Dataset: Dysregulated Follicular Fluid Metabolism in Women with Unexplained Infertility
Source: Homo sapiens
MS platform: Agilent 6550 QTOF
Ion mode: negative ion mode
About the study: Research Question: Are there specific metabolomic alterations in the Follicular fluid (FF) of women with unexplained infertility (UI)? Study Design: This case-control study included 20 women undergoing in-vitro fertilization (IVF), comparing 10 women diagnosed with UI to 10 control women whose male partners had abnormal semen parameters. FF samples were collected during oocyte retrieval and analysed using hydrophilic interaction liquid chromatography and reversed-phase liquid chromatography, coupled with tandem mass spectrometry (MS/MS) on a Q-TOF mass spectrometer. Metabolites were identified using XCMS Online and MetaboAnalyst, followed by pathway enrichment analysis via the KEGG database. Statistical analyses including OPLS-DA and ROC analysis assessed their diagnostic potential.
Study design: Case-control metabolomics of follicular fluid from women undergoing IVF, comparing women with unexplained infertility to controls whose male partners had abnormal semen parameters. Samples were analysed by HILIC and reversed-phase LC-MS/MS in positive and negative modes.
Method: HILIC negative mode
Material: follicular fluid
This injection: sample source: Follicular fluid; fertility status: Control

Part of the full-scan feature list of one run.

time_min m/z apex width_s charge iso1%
16.91 817.0309 1.2e3 24 - -
16.91 747.0129 1.2e3 23 - -
16.91 815.0199 1.2e3 31 - -
16.91 787.0128 1.2e3 21 - -
16.91 821.0275 1.2e3 26 - -
16.91 783.0154 1.1e3 23 - -
16.91 775.0118 1.1e3 26 - -
16.91 781.0102 1.1e3 31 - -
16.91 727.0134 1.1e3 28 - -
16.91 819.0197 1.1e3 15 - -
16.91 777.0133 1.1e3 23 - -
16.91 779.0158 1.1e3 26 - -
16.91 515.5553 1.1e3 45 - -
16.91 741.0115 1.1e3 19 - -
16.91 391.0927 1.1e3 42 - -
16.91 785.0179 1.1e3 17 - -
16.91 749.0096 1.0e3 19 - -
16.91 719.0088 1.0e3 19 - -
16.91 773.0230 1.0e3 32 - -
16.91 745.0103 1.0e3 19 - -
16.91 398.2246 9.7e2 36 - -
16.91 751.0136 9.7e2 23 - -
16.91 699.0103 9.7e2 25 - -
16.91 737.0158 9.3e2 21 - -
16.91 631.0078 8.6e2 24 - -
16.91 665.0116 8.4e2 15 - -
16.91 677.0070 8.4e2 21 - -
16.91 840.1347 6.4e2 31 - -
16.98 989.0431 1.7e3 23 1 43
16.98 833.0226 1.6e3 19 - -
16.98 987.0398 1.5e3 21 - -
16.98 823.0189 1.5e3 19 - -
16.98 977.0427 1.5e3 19 - -
16.98 887.0256 1.5e3 27 - -
16.98 967.0396 1.5e3 20 - -
16.98 943.0309 1.4e3 27 - -
16.98 863.0242 1.4e3 28 - -
16.98 965.0378 1.4e3 23 - -
16.98 871.0303 1.4e3 34 - -
16.98 963.0409 1.4e3 16 - -
16.98 913.0303 1.4e3 23 - -
16.98 909.0216 1.3e3 19 - -
16.98 831.0163 1.3e3 26 - -
16.98 891.0291 1.3e3 23 - -
16.98 855.0269 1.3e3 22 - -
16.98 911.0233 1.3e3 31 - -
16.98 921.0312 1.3e3 30 - -
16.98 875.0323 1.2e3 28 - -
16.98 795.0131 1.2e3 23 - -
16.98 761.0117 1.2e3 23 - -
16.98 835.0243 1.2e3 12 - -
16.98 849.0296 1.2e3 32 - -
16.98 841.0283 1.2e3 23 1 57
16.98 807.0230 1.2e3 19 - -
16.98 837.0195 1.1e3 27 - -
16.98 859.0203 1.1e3 23 - -
16.98 757.0121 1.1e3 31 - -
16.98 811.0194 1.1e3 25 - -
16.98 711.0044 1.1e3 30 - -
16.98 767.0079 1.1e3 18 - -
16.98 791.0147 1.0e3 31 - -
16.98 707.0145 1.0e3 42 - -
16.98 635.0295 9.9e2 20 - -
16.98 759.0150 9.9e2 32 - -
16.98 717.0087 9.8e2 20 - -
16.98 721.0123 9.6e2 20 - -
16.98 769.0153 9.6e2 30 - -
16.98 765.0205 9.5e2 19 - -
16.98 753.0184 9.3e2 59 - -
16.98 723.0159 9.3e2 34 - -
16.98 637.0089 9.3e2 13 - -
16.98 755.0175 9.2e2 23 - -
16.98 705.0195 9.1e2 26 - -
16.98 713.0125 9.1e2 26 - -
16.98 695.0121 9.1e2 44 - -
16.98 703.0142 8.6e2 35 - -
16.98 715.0094 8.2e2 34 - -
16.98 639.0168 8.2e2 19 - -
16.98 458.0633 8.2e2 29 - -
16.98 669.0123 8.1e2 33 - -
16.98 667.0216 8.0e2 22 - -
16.98 174.0521 7.8e2 33 - -
16.98 691.0039 7.6e2 18 - -
16.98 645.0025 7.5e2 21 - -
16.98 651.0076 7.5e2 27 - -
16.98 653.0113 7.4e2 27 - -
16.98 625.0140 7.3e2 19 - -
16.98 547.0634 6.9e2 35 - -
16.98 613.0077 6.8e2 20 - -
17.02 817.1300 1.5e3 75 - -
17.02 515.0455 1.5e3 23 - -
17.02 829.0239 1.4e3 27 - -
17.02 649.0461 1.3e3 12 - -
17.02 929.0381 1.3e3 30 - -
17.02 442.5647 1.1e3 55 - -
17.02 771.0182 1.1e3 34 - -
17.02 825.0242 9.4e2 33 - -
17.02 693.0033 8.5e2 16 - -
17.02 675.0063 8.0e2 12 - -
17.02 717.0827 7.9e2 16 - -
17.02 683.0149 7.7e2 16 - -
17.02 661.0075 7.3e2 25 - -
17.02 685.0242 7.3e2 22 - -
17.05 220.1421 1.5e3 47 - -
17.05 516.5568 1.1e3 59 - -
17.05 329.2266 8.6e2 44 - -
17.05 485.2730 8.6e2 23 - -
17.05 673.0113 8.3e2 27 - -
17.05 697.0203 7.8e2 23 - -
17.05 822.9222 7.5e2 14 - -
17.05 663.0054 7.5e2 22 - -
17.05 609.0161 6.2e2 24 - -
17.05 402.9958 6.0e2 26 - -
17.11 869.0281 1.6e3 35 - -
17.11 708.5810 1.2e3 48 - -
17.11 421.1496 9.8e2 58 - -
17.11 465.5628 8.7e2 49 - -
17.17 249.9698 1.1e3 32 - -
17.17 412.1076 8.5e2 36 - -
17.17 461.1573 8.4e2 42 - -
17.17 818.1327 7.6e2 77 - -
17.17 469.2779 7.2e2 20 - -
17.17 419.1182 7.1e2 61 - -
17.17 137.0274 5.9e2 23 - -
17.21 251.0289 1.5e3 34 - -
17.21 441.2456 1.4e3 38 - -
17.21 425.2503 1.3e3 31 - -
17.21 395.0927 1.0e3 30 - -
17.21 442.0965 8.2e2 14 - -
17.21 703.4847 7.9e2 15 - -
17.21 433.0600 7.6e2 48 - -
17.21 465.2967 7.6e2 27 - -
17.25 801.1169 1.5e3 23 - -
17.25 313.1604 1.2e3 27 - -
17.25 430.1289 1.2e3 27 - -
17.25 745.5269 1.1e3 16 - -
17.25 717.4963 1.0e3 16 - -
17.25 431.1170 9.7e2 62 - -
17.25 171.0145 9.6e2 46 - -
17.25 230.9816 8.9e2 20 - -
17.25 280.9810 8.8e2 39 - -
17.25 268.7957 8.3e2 35 - -
17.25 415.0496 7.7e2 20 - -
17.25 343.0975 7.6e2 20 - -
17.25 733.5114 7.3e2 11 - -
17.25 730.6193 5.7e2 14 - -
17.29 174.9439 1.7e3 27 - -
17.29 731.5120 1.0e3 24 - -
17.29 843.1290 9.2e2 176 - -
17.29 277.0446 8.6e2 12 - -
17.29 387.0934 8.5e2 98 - -
17.29 352.2784 7.5e2 24 - -
17.29 355.1905 7.4e2 20 - -
17.29 305.0228 7.3e2 20 - -
17.29 215.0209 7.3e2 24 - -
17.29 501.1704 6.9e2 23 - -
17.29 339.0247 6.3e2 26 - -
17.29 477.2137 6.0e2 11 - -
17.36 773.5576 1.6e3 20 1 58
17.36 414.1049 1.2e3 80 - -
17.36 457.1815 1.1e3 36 - -
17.36 351.0874 8.9e2 88 - -
17.36 759.5417 7.9e2 16 - -
17.36 380.9726 7.6e2 33 - -
17.36 167.0177 7.6e2 37 - -
17.36 404.1350 6.3e2 40 - -
17.36 774.6630 6.2e2 16 - -
17.36 655.4312 6.1e2 16 - -
17.36 328.0157 5.7e2 9 - -
17.36 306.0535 4.9e2 22 - -
17.36 297.2377 4.6e2 16 - -
17.36 312.9873 4.5e2 19 - -
17.37 257.0643 1.7e3 179 - -
17.37 374.0801 1.6e3 86 - -
17.37 515.0541 1.3e3 42 - -
17.37 431.0813 1.2e3 144 - -
17.37 425.0813 9.3e2 176 - -
17.37 401.0714 9.3e2 176 - -
17.37 369.0961 9.2e2 21 - -
17.37 245.0909 9.2e2 33 - -
17.37 221.0792 8.3e2 18 - -
17.37 375.0927 8.2e2 30 - -
17.37 335.1226 8.0e2 33 - -
17.37 488.1590 7.2e2 30 - -
17.37 711.0935 7.2e2 63 - -
17.37 367.0530 6.6e2 15 - -
17.37 445.1752 5.2e2 21 - -
17.37 372.1282 4.8e2 26 - -
17.40 473.1715 1.0e3 74 - -
17.40 297.0957 9.7e2 28 - -
17.40 774.1436 7.7e2 99 - -
17.40 419.0719 7.6e2 74 - -
17.40 297.0230 7.6e2 33 - -
17.40 573.2388 7.4e2 22 - -
17.40 433.1600 7.2e2 41 - -
17.40 801.5863 7.2e2 16 - -
17.40 383.1699 6.8e2 24 - -
17.40 758.6590 6.5e2 13 - -
17.40 344.0330 5.7e2 20 - -
17.44 389.1056 1.6e3 34 - -
